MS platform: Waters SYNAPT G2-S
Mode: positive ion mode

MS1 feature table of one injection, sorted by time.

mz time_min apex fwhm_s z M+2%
252.9413 1.05 1.9e2 9 - -
230.9779 1.05 1.8e2 15 - -
223.9261 1.05 1.7e2 16 - -
291.0004 1.05 1.7e2 13 - -
368.9272 1.05 1.7e2 10 - -
171.1476 1.05 1.6e2 12 - -
296.9435 1.05 1.6e2 5 - -
446.8300 1.05 1.3e2 4 - -
125.9508 1.05 1.3e2 7 - -
295.9468 1.07 3.1e2 10 - -
244.9949 1.07 3.0e2 21 - -
161.9785 1.07 2.4e2 9 - -
133.9261 1.07 2.3e2 7 - -
263.9530 1.07 2.0e2 5 - -
154.9637 1.07 1.8e2 15 - -
170.0943 1.07 1.6e2 7 - -
342.9732 1.07 1.5e2 10 - -
115.9645 1.07 1.5e2 15 - -
115.9550 1.07 1.3e2 4 - -
195.9293 1.08 3.2e2 16 - -
339.0868 1.08 1.8e2 7 - -
90.9023 1.08 1.4e2 10 - -
131.9288 1.10 5.3e2 7 - -
126.9688 1.10 1.9e2 13 - -
197.8989 1.11 3.2e2 22 - -
161.9790 1.11 2.1e2 25 - -
362.9649 1.11 1.5e2 10 - -
335.0707 1.13 1.2e3 5 - -
97.0276 1.13 5.3e2 7 - -
307.0755 1.13 3.0e2 12 - -
275.9917 1.13 2.8e2 7 - -
432.0193 1.13 1.7e2 15 - -
378.9566 1.13 1.4e2 8 - -
495.0147 1.13 1.0e2 8 - -
435.0688 1.16 1.1e3 5 - -
482.1049 1.16 1.0e3 4 - -
319.0983 1.16 6.4e2 8 - -
208.9509 1.16 2.7e2 13 - -
291.0623 1.18 1.2e3 6 - -
245.0570 1.18 9.7e2 6 - -
130.0491 1.18 8.1e2 7 - -
356.0733 1.18 7.0e2 11 - -
362.0068 1.18 6.1e2 6 - -
231.0082 1.18 3.8e2 7 - -
174.9216 1.18 3.3e2 15 - -
175.9181 1.18 3.3e2 25 - -
282.9512 1.18 3.2e2 19 - -
227.0313 1.18 3.2e2 12 - -
211.0360 1.18 2.5e2 7 - -
184.9754 1.18 2.4e2 7 - -
211.9245 1.18 2.1e2 9 - -
71.9392 1.18 1.9e2 9 - -
102.0123 1.18 1.8e2 45 - -
300.9845 1.18 1.7e2 23 - -
458.1461 1.18 1.6e2 16 - -
149.0209 1.18 1.6e2 7 - -
113.9498 1.18 1.1e2 11 - -
113.9397 1.18 1.0e2 9 - -
96.9711 1.21 1.0e3 7 - -
151.9053 1.21 7.3e2 26 - -
340.0783 1.21 6.2e2 5 - -
169.9039 1.21 5.5e2 12 - -
210.9307 1.21 2.3e2 17 - -
158.9605 1.21 1.9e2 7 - -
137.9859 1.21 1.6e2 7 - -
227.9362 1.21 1.4e2 10 - -
241.9735 1.21 1.2e2 11 - -
243.9631 1.21 1.1e2 11 - -
89.9392 1.23 3.7e2 7 - -
99.9342 1.23 3.7e2 10 - -
112.9550 1.24 4.8e2 13 - -
127.9531 1.24 1.6e2 7 - -
243.0455 1.24 1.2e2 9 - -
218.9277 1.24 1.1e2 11 - -
193.9281 1.26 1.2e3 39 1 -
152.0563 1.26 2.8e2 11 - -
335.9724 1.26 2.7e2 10 - -
240.9767 1.26 1.4e2 8 - -
143.9693 1.26 1.2e2 13 - -
140.9851 1.27 2.8e2 17 - -
391.9716 1.27 1.9e2 9 - -
364.0637 1.27 1.8e2 17 - -
453.0472 1.27 1.8e2 9 - -
336.9803 1.27 1.3e2 16 - -
290.1311 1.29 1.0e3 5 - -
230.9791 1.29 6.7e2 16 - -
343.9298 1.29 5.8e2 9 - -
411.9894 1.29 4.4e2 7 - -
199.9599 1.29 3.2e2 6 - -
246.9511 1.29 3.1e2 7 - -
344.9258 1.29 3.0e2 10 - -
322.0679 1.29 3.0e2 12 - -
329.9615 1.29 2.7e2 11 - -
286.1356 1.29 2.6e2 15 - -
573.0895 1.29 1.7e2 14 - -
263.9552 1.29 1.6e2 16 - -
83.9651 1.29 1.5e2 19 - -
139.9550 1.29 1.2e2 15 - -
173.9595 1.32 1.1e3 11 - -
145.9646 1.32 8.4e2 9 - -
347.9739 1.32 7.9e2 7 1 -
419.9690 1.32 7.7e2 6 - -
179.9980 1.32 6.4e2 10 - -
420.9667 1.32 5.8e2 6 - -
238.9653 1.32 5.8e2 6 - -
287.9775 1.32 5.5e2 17 - -
186.9890 1.32 5.1e2 9 - -
189.0038 1.32 5.1e2 8 - -
241.1530 1.32 4.2e2 7 - -
391.9814 1.32 3.8e2 6 - -
124.9897 1.32 3.3e2 10 - -
157.9636 1.32 2.8e2 16 - -
411.0405 1.32 2.3e2 9 - -
245.9537 1.32 2.1e2 11 - -
221.0109 1.32 1.8e2 7 - -
391.0033 1.32 1.7e2 8 - -
198.9805 1.32 1.2e2 13 - -
475.9237 1.32 9.6e1 12 - -
344.0877 1.36 6.4e2 7 - -
328.9544 1.36 6.3e2 15 - -
446.8937 1.36 4.5e2 7 - -
299.9290 1.36 3.9e2 10 - -
181.9872 1.36 3.8e2 11 - -
225.9801 1.36 3.8e2 13 - -
303.9847 1.36 3.7e2 9 - -
544.8726 1.36 3.4e2 8 - -
402.9014 1.36 2.8e2 12 - -
492.8974 1.36 2.4e2 8 - -
382.0152 1.36 2.3e2 10 - -
156.9964 1.36 1.7e2 8 - -
392.9726 1.36 1.5e2 8 - -
193.9663 1.36 1.2e2 15 - -
290.9972 1.36 1.1e2 8 - -
242.9801 1.38 6.8e2 15 - -
101.9758 1.38 5.3e2 12 - -
404.9941 1.38 4.0e2 10 - -
212.0066 1.38 3.7e2 9 - -
180.9917 1.38 3.6e2 10 - -
139.9652 1.38 3.3e2 11 - -
389.0177 1.38 2.8e2 7 - -
500.8761 1.38 2.2e2 11 - -
124.9987 1.38 2.1e2 8 - -
258.1071 1.38 2.0e2 10 - -
155.9720 1.38 1.8e2 11 - -
361.9341 1.38 1.6e2 13 - -
281.9290 1.38 1.5e2 5 - -
426.0145 1.38 1.3e2 14 - -
257.8884 1.38 1.2e2 16 - -
165.0528 1.40 7.6e2 4 - -
131.9492 1.40 5.0e2 14 - -
155.9493 1.40 4.4e2 13 - -
199.9586 1.40 3.4e2 10 - -
166.9567 1.40 2.9e2 9 - -
147.0434 1.40 2.8e2 6 - -
398.8458 1.40 2.5e2 12 - -
224.9822 1.40 2.5e2 12 - -
289.9776 1.40 1.6e2 9 - -
144.0059 1.40 1.6e2 8 - -
197.9599 1.40 1.4e2 9 - -
407.9969 1.40 1.4e2 10 - -
136.0746 1.41 1.1e3 6 - -
261.0913 1.41 9.8e2 9 - -
123.0430 1.41 6.4e2 5 - -
182.0797 1.41 4.9e2 6 - -
118.0852 1.41 3.9e2 19 - -
224.9792 1.41 3.7e2 12 - -
225.9763 1.41 2.7e2 14 - -
367.1104 1.41 1.6e2 11 - -
185.8918 1.41 1.0e2 10 - -
119.0483 1.43 5.3e2 6 - -
299.9322 1.43 3.0e2 10 - -
95.0480 1.43 2.5e2 8 - -
249.8812 1.43 2.3e2 10 - -
343.9215 1.43 2.1e2 5 - -
305.1190 1.44 4.0e2 6 - -
212.0513 1.44 3.3e2 5 - -
441.0136 1.44 2.3e2 12 - -
348.0637 1.44 2.2e2 9 - -
126.9472 1.44 1.6e2 16 - -
286.9790 1.46 3.3e2 14 - -
129.9696 1.46 3.0e2 7 - -
344.9287 1.46 3.0e2 12 - -
321.0904 1.46 2.5e2 10 - -
99.9682 1.46 1.7e2 13 - -
131.9290 1.46 1.5e2 28 - -
204.9637 1.46 1.4e2 11 - -
177.9557 1.48 2.6e2 14 - -
104.0081 1.48 1.7e2 24 - -
154.9636 1.48 1.6e2 5 - -
122.9740 1.48 1.5e2 17 - -
98.9740 1.48 1.4e2 6 - -
103.0532 1.49 8.8e2 7 - -
91.0535 1.49 6.0e2 8 - -
77.0376 1.49 3.9e2 7 - -
152.0550 1.49 1.6e2 5 - -
93.0693 1.51 6.0e2 7 - -
651.1057 1.51 2.4e2 12 - -
550.1761 1.51 1.7e2 6 - -
411.0793 1.51 1.3e2 5 - -
179.0470 1.53 1.2e3 7 - -
